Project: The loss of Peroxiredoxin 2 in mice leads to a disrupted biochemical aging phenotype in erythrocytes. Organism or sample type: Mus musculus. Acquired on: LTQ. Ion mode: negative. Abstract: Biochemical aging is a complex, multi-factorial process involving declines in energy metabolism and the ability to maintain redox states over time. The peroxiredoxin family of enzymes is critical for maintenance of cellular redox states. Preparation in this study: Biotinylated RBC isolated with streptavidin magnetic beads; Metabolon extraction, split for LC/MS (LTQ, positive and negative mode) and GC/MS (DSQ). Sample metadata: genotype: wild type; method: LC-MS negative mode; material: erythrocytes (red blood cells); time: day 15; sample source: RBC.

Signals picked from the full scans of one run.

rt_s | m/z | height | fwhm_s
77 | 264.0 | 1.7e3 | 4
77 | 268.1 | 1.4e3 | 3
77 | 252.1 | 1.3e3 | 4
78 | 351.2 | 1.4e3 | 11
79 | 994.5 | 3.6e3 | 1
79 | 540.1 | 3.4e3 | 1
79 | 699.8 | 3.1e3 | 2
79 | 683.8 | 3.1e3 | 2
79 | 679.7 | 2.4e3 | 3
79 | 682.1 | 2.4e3 | 1
79 | 697.4 | 1.9e3 | 2
79 | 694.2 | 1.7e3 | 2
79 | 692.1 | 4.3e3 | 2
80 | 274.2 | 1.0e4 | 2
80 | 224.1 | 5.3e3 | 2
81 | 246.1 | 1.6e3 | 7
81 | 258.4 | 1.3e3 | 2
81 | 328.2 | 2.8e3 | 4
81 | 329.1 | 1.5e3 | 8
82 | 664.2 | 3.0e3 | 2
82 | 174.3 | 2.2e3 | 2
82 | 309.2 | 1.6e3 | 2
82 | 466.1 | 5.5e3 | 2
82 | 144.3 | 4.2e3 | 5
82 | 375.2 | 1.5e3 | 2
83 | 407.0 | 5.0e3 | 2
83 | 223.0 | 7.4e3 | 3
83 | 120.3 | 2.6e3 | 2
83 | 156.3 | 1.8e3 | 10
84 | 670.0 | 1.9e3 | 1
84 | 301.9 | 1.3e3 | 2
84 | 266.8 | 6.8e3 | 1
84 | 194.2 | 6.5e3 | 5
84 | 289.2 | 3.1e3 | 3
84 | 402.3 | 2.9e3 | 2
84 | 376.1 | 2.7e3 | 2
85 | 217.0 | 4.3e3 | 3
85 | 305.3 | 1.9e3 | 2
85 | 372.7 | 1.9e3 | 6
85 | 459.1 | 1.6e3 | 2
85 | 130.2 | 5.3e3 | 4
85 | 233.1 | 1.9e3 | 4
86 | 270.1 | 2.7e3 | 2
86 | 362.2 | 1.4e3 | 1
86 | 734.0 | 1.3e3 | 2
86 | 377.0 | 1.4e4 | 2
86 | 308.1 | 1.7e3 | 2
86 | 208.1 | 1.4e3 | 2
87 | 207.1 | 3.0e3 | 2
88 | 258.9 | 2.0e3 | 2
88 | 128.3 | 1.5e3 | 8
88 | 216.2 | 1.3e3 | 10
89 | 261.0 | 2.3e3 | 7
89 | 316.4 | 1.9e3 | 13
90 | 300.9 | 2.1e3 | 7
90 | 228.1 | 5.7e3 | 2
90 | 267.1 | 3.1e3 | 4
91 | 302.1 | 2.0e3 | 2
91 | 182.2 | 3.9e3 | 5
91 | 244.2 | 1.6e3 | 11
92 | 363.1 | 4.8e3 | 2
92 | 240.1 | 2.2e3 | 3
92 | 330.3 | 2.1e3 | 3
92 | 242.2 | 2.0e3 | 3
92 | 237.2 | 3.3e3 | 2
92 | 355.0 | 2.2e3 | 3
92 | 330.6 | 1.7e3 | 21
93 | 259.1 | 4.0e3 | 2
93 | 222.2 | 2.5e3 | 2
93 | 293.1 | 2.1e3 | 3
93 | 329.0 | 1.7e3 | 2
93 | 353.0 | 1.9e3 | 5
94 | 372.5 | 1.5e3 | 11
95 | 120.3 | 3.6e3 | 11
95 | 132.2 | 3.2e3 | 5
95 | 418.0 | 1.3e3 | 5
96 | 350.6 | 1.5e3 | 4
96 | 252.3 | 1.3e3 | 10
96 | 236.1 | 2.9e3 | 2
97 | 344.7 | 1.3e3 | 8
97 | 122.3 | 1.3e4 | 8
97 | 420.1 | 2.0e3 | 3
99 | 183.0 | 1.1e4 | 4
100 | 662.1 | 4.8e3 | 1
100 | 266.7 | 2.3e3 | 10
100 | 295.1 | 1.6e3 | 5
100 | 497.5 | 1.4e3 | 3
100 | 325.1 | 1.3e3 | 3
100 | 398.2 | 2.6e3 | 2
100 | 380.8 | 2.2e3 | 2
101 | 251.0 | 5.3e3 | 2
101 | 328.3 | 1.5e3 | 6
102 | 120.3 | 3.1e3 | 9
102 | 443.0 | 2.7e3 | 2
102 | 530.0 | 1.6e3 | 4
102 | 293.1 | 1.8e3 | 3
103 | 662.1 | 3.8e3 | 2
103 | 244.9 | 3.3e3 | 20
103 | 250.5 | 1.6e3 | 6
103 | 328.8 | 1.6e3 | 11
104 | 316.5 | 2.0e3 | 4
105 | 333.7 | 1.4e3 | 6
105 | 397.2 | 2.3e3 | 1
106 | 260.5 | 1.4e3 | 4
106 | 282.4 | 1.8e3 | 21
107 | 434.2 | 6.5e3 | 2
107 | 316.9 | 2.1e3 | 3
107 | 457.1 | 2.4e3 | 2
107 | 497.9 | 1.6e3 | 2
107 | 518.5 | 1.6e3 | 3
108 | 513.0 | 1.4e3 | 2
110 | 372.9 | 1.9e3 | 11
110 | 329.2 | 1.7e3 | 6
110 | 316.2 | 1.3e3 | 6
110 | 193.1 | 1.5e4 | 2
110 | 387.0 | 2.2e3 | 2
110 | 341.3 | 1.9e3 | 2
111 | 192.1 | 1.6e3 | 3
111 | 266.3 | 1.4e3 | 4
111 | 263.1 | 1.5e3 | 2
111 | 245.9 | 1.4e3 | 2
112 | 122.4 | 1.4e4 | 4
112 | 120.3 | 3.1e3 | 4
113 | 363.2 | 2.1e3 | 5
113 | 300.9 | 1.6e3 | 15
113 | 519.0 | 1.6e3 | 2
113 | 480.7 | 3.3e3 | 2
113 | 478.9 | 2.0e3 | 2
113 | 278.2 | 1.7e3 | 4
113 | 607.5 | 1.5e3 | 3
113 | 629.9 | 1.4e3 | 2
114 | 239.2 | 4.2e3 | 2
114 | 272.1 | 3.5e3 | 4
114 | 268.0 | 3.5e3 | 3
114 | 235.0 | 2.3e3 | 2
114 | 802.1 | 1.4e3 | 3
114 | 367.3 | 6.0e3 | 2
114 | 170.2 | 4.4e3 | 4
114 | 208.1 | 2.7e3 | 2
114 | 344.2 | 2.5e3 | 4
114 | 578.1 | 2.2e3 | 2
114 | 204.3 | 1.6e3 | 4
114 | 383.3 | 1.5e3 | 2
114 | 275.9 | 1.3e3 | 4
115 | 233.9 | 6.2e3 | 3
115 | 233.2 | 4.3e3 | 3
115 | 217.2 | 3.8e3 | 3
115 | 562.2 | 2.3e3 | 2
115 | 267.4 | 2.0e3 | 6
115 | 216.2 | 1.9e3 | 3
115 | 450.8 | 1.5e3 | 1
115 | 359.1 | 1.3e3 | 3
115 | 443.1 | 1.8e3 | 3
115 | 339.9 | 1.4e3 | 4
116 | 378.3 | 1.5e3 | 3
116 | 223.1 | 5.4e3 | 2
116 | 295.2 | 4.8e3 | 2
116 | 441.3 | 2.3e3 | 2
116 | 228.4 | 3.2e3 | 4
116 | 220.2 | 1.5e3 | 10
116 | 365.3 | 1.4e3 | 2
117 | 221.1 | 3.3e3 | 2
117 | 222.2 | 2.0e3 | 4
118 | 178.2 | 7.7e3 | 2
118 | 267.0 | 1.9e3 | 6
118 | 244.1 | 1.6e3 | 6
118 | 344.6 | 1.4e3 | 9
118 | 237.1 | 1.4e3 | 10
119 | 144.3 | 4.6e3 | 14
120 | 205.1 | 2.2e3 | 7
120 | 372.4 | 1.4e3 | 2
121 | 132.3 | 4.3e3 | 13
121 | 194.2 | 2.9e3 | 9
121 | 156.4 | 2.9e3 | 11
121 | 444.1 | 1.5e3 | 5
122 | 250.2 | 1.6e3 | 11
122 | 282.4 | 1.9e3 | 8
122 | 429.2 | 1.4e3 | 3
123 | 443.1 | 7.1e3 | 4
123 | 427.1 | 3.3e3 | 2
124 | 216.3 | 1.6e3 | 3
124 | 268.2 | 1.4e3 | 3
125 | 378.7 | 2.3e3 | 2
125 | 758.2 | 1.9e3 | 2
125 | 229.0 | 5.8e3 | 11
125 | 312.6 | 1.4e3 | 8
126 | 222.1 | 2.4e3 | 4
126 | 485.3 | 2.3e3 | 2
126 | 266.5 | 1.7e3 | 14
126 | 314.9 | 1.3e3 | 8
128 | 316.8 | 3.0e3 | 10
128 | 670.3 | 2.0e3 | 2
128 | 292.0 | 6.4e3 | 3
128 | 455.1 | 2.2e3 | 2
128 | 300.3 | 1.8e3 | 4
128 | 309.3 | 1.7e3 | 3
128 | 373.2 | 1.7e3 | 5
128 | 939.6 | 1.6e3 | 3
129 | 439.3 | 1.2e4 | 3
129 | 623.8 | 2.8e3 | 3
